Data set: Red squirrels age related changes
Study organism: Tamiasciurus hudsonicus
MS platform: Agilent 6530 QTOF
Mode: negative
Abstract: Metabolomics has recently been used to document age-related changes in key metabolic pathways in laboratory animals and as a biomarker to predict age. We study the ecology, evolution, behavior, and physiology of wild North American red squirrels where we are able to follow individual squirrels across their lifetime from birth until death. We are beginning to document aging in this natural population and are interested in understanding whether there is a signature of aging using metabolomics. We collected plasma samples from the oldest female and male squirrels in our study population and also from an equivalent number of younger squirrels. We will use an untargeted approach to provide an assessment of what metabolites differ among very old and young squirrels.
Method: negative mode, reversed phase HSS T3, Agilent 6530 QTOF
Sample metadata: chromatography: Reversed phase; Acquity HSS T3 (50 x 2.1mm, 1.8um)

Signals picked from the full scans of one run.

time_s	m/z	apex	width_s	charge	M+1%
1396	808.527	1.3e4	4	1	47
1398	283.109	2.2e4	3	1	20
1399	309.280	4.8e4	3	1	22
1399	866.556	1.9e4	5	1	53
1400	842.557	3.2e4	12	1	51
1400	844.570	1.8e4	10	-	-
1403	421.227	1.3e5	29	1	22
1403	595.495	9.2e4	2	1	38
1403	575.469	6.2e4	3	1	37
1403	573.453	5.3e4	3	1	37
1403	549.453	4.7e4	3	1	33
1403	503.411	4.4e4	3	1	34
1403	591.447	3.0e4	2	-	-
1403	577.482	2.5e4	3	1	34
1403	521.422	2.4e4	3	1	36
1403	593.477	2.1e4	3	1	38
1403	579.499	1.8e4	3	1	33
1403	144.923	1.5e4	6	1	18
1403	477.395	1.5e4	3	1	31
1403	567.463	1.2e4	3	1	39
1403	555.464	1.2e4	3	1	36
1403	547.437	1.1e4	3	1	36
1415	846.588	5.3e4	3	1	49
1418	870.587	1.5e4	10	1	52
1419	709.506	2.4e4	4	1	42
1420	719.536	1.5e5	4	1	41
1420	787.522	1.9e4	4	1	48
1420	311.296	1.3e4	4	1	23
1425	745.553	2.2e5	4	1	44
1425	735.523	3.0e4	4	1	46
1425	813.539	2.6e4	4	1	50
1427	906.618	4.1e4	3	1	49
1427	896.590	1.7e4	3	1	51
1429	557.458	4.3e4	6	1	40
1429	643.471	1.2e4	4	1	39
1431	619.290	1.2e4	33	1	36
1432	733.552	7.3e4	3	1	45
1432	723.523	1.3e4	4	1	42
1432	801.538	1.3e4	4	1	50
1434	669.486	1.3e4	5	1	45
1435	798.530	1.2e4	4	1	49
1437	774.530	3.9e4	4	1	45
1437	744.564	4.2e4	4	1	47
1438	734.536	3.8e4	4	1	44
1439	325.184	3.9e4	16	1	22
1441	824.545	2.3e4	4	1	49
1442	217.952	1.5e4	18	1	18
1443	800.546	3.7e4	3	1	51
1444	815.552	2.5e4	7	1	47
1444	737.537	3.2e4	7	1	45
1444	659.513	2.5e4	3	1	41
1444	580.495	1.7e4	4	1	38
1445	747.568	4.3e5	5	1	44
1447	824.546	4.4e4	4	1	49
1449	800.545	3.5e4	6	1	47
1450	850.561	4.7e4	4	1	55
1450	750.531	1.7e4	3	1	44
1451	788.544	1.4e4	4	1	55
1452	826.562	1.2e5	4	1	50
1452	894.549	1.4e4	5	1	56
1452	816.533	1.3e4	4	1	47
1454	773.583	7.8e4	4	1	48
1454	763.553	1.2e4	4	1	47
1454	841.568	1.2e4	4	1	51
1457	844.533	1.4e4	4	1	43
1457	776.546	9.3e4	4	1	42
1457	217.952	1.3e4	17	1	18
1457	766.520	1.2e4	4	1	47
1458	749.582	2.7e4	4	1	44
1460	850.563	1.9e5	4	1	50
1460	918.548	1.7e4	5	1	53
1460	840.533	1.7e4	4	1	51
1461	762.510	9.3e4	5	1	47
1463	720.497	1.8e4	4	1	47
1463	894.549	1.3e4	4	1	50
1463	816.532	2.3e4	4	1	50
1464	826.563	3.6e5	4	1	50
1466	738.510	2.7e5	4	1	46
1467	802.563	4.7e5	6	1	47
1468	714.510	2.2e5	4	1	42
1469	582.511	1.1e5	4	1	39
1469	746.514	3.0e4	6	1	49
1469	792.533	2.7e4	7	1	44
1469	788.524	2.5e4	3	1	50
1469	722.513	1.1e4	4	1	43
1470	870.548	1.4e4	5	1	46
1472	852.577	1.1e5	4	1	49
1474	764.525	4.4e4	5	1	45
1474	217.952	1.2e4	10	1	19
1477	896.564	1.6e4	9	1	51
1480	746.516	4.4e5	4	1	45
1480	608.527	2.9e4	3	1	42
1480	687.546	1.3e4	3	1	44
1481	828.579	2.7e5	9	1	50
1481	740.526	1.6e5	3	1	45
1481	775.598	6.9e4	5	1	50
1481	818.550	2.1e4	10	1	50
1481	764.527	2.5e5	4	1	48
1481	810.568	6.3e4	4	1	48
1481	852.578	5.7e4	4	1	50
1481	833.521	3.0e4	5	1	49
1481	885.551	2.2e4	5	1	53
1481	857.520	1.6e4	5	1	51
1481	734.515	1.3e4	4	1	50
1481	861.552	1.1e4	5	1	48
1482	326.188	1.3e4	8	-	-
1482	465.305	1.2e4	5	1	34
1482	485.274	1.2e4	4	1	49
1482	870.448	1.1e4	4	1	49
1482	722.516	2.5e6	4	1	48
1482	722.744	1.9e5	2	-	-
1482	584.526	2.3e4	4	1	42
1482	144.923	2.1e4	6	1	16
1483	791.513	3.9e4	3	-	-
1483	421.227	1.2e4	7	-	-
1483	325.185	6.6e4	8	-	-
1483	100.934	4.9e4	7	-	-
1484	514.277	4.9e4	6	1	45
1484	772.530	5.5e4	5	1	51
1484	749.531	1.4e4	8	1	30
1485	778.561	3.6e4	5	1	45
1485	786.567	2.9e4	5	1	46
1486	698.514	3.5e4	6	1	44
1487	816.576	2.2e4	5	1	46
1488	854.590	2.5e4	5	1	53
1490	812.582	4.7e4	4	1	53
1491	801.613	1.5e4	4	-	-
1492	748.531	4.7e5	4	1	46
1494	804.578	3.2e5	6	1	49
1494	716.524	5.3e4	4	1	42
1494	794.547	2.4e4	7	1	49
1494	774.544	1.1e4	4	1	47
1495	724.529	6.5e4	6	1	46
1495	766.539	1.2e4	5	1	47
1496	872.563	1.6e4	9	1	50
1498	838.598	3.3e4	5	1	52
1499	878.593	5.6e4	5	1	52
1500	790.542	2.5e4	5	1	51
1501	217.952	1.4e4	11	-	-
1503	922.580	1.1e4	5	1	60
1504	844.564	1.7e4	5	1	51
1505	854.594	2.1e5	5	1	50
1505	736.529	1.6e4	5	1	49
1507	766.542	3.2e5	5	1	47
1509	830.595	3.0e5	6	1	49
1509	742.542	2.4e5	4	1	45
1509	820.564	2.3e4	7	1	47
1511	610.542	1.8e4	5	1	43
1512	898.580	1.7e4	8	1	51
1514	880.608	2.4e4	5	1	55
1515	982.992	1.3e4	3	1	20
1516	955.971	1.3e4	3	1	20
1518	217.952	1.6e4	46	1	20
1522	774.544	1.5e4	6	1	59
1525	856.609	9.9e4	6	1	51
1526	924.594	1.6e4	7	-	-
1529	803.629	2.4e4	9	1	50
1530	750.546	7.4e4	5	1	46
1535	726.544	1.6e4	5	1	43
1540	840.613	1.9e4	5	1	53
1542	829.645	4.5e4	6	1	52
1544	832.609	8.4e4	6	1	49
1545	900.595	1.4e4	7	1	57
1549	855.660	9.0e4	6	1	53
1549	845.631	1.4e4	7	1	52
1550	923.647	1.8e4	7	1	57
1571	339.200	1.3e4	36	-	-
1572	653.492	1.4e4	6	1	41
1575	843.661	1.8e4	7	-	-
1575	844.658	1.6e4	6	1	40
1589	831.661	5.7e4	7	1	51
1590	899.648	1.6e4	8	1	54
1590	821.632	1.2e4	8	1	49
1596	925.663	2.1e4	9	1	55
1597	857.677	9.3e4	7	1	53
1597	847.647	1.5e4	9	1	56
1606	629.492	1.2e4	7	1	41
1613	857.676	3.3e4	7	1	53
1626	599.321	1.3e4	27	-	-
1630	845.676	2.0e4	8	1	55
1654	752.551	1.5e4	7	1	58
1655	656.576	1.2e4	7	1	47
1667	778.566	2.5e4	7	1	55
1667	682.591	1.8e4	7	1	45
1678	859.692	3.0e4	9	1	55
1688	778.566	1.1e4	8	1	62
1757	955.972	2.1e4	3	1	20
1757	982.992	1.7e4	2	1	19
1774	780.582	3.1e4	9	1	58
1774	694.636	1.4e4	9	1	48
1774	684.607	3.9e4	9	1	44
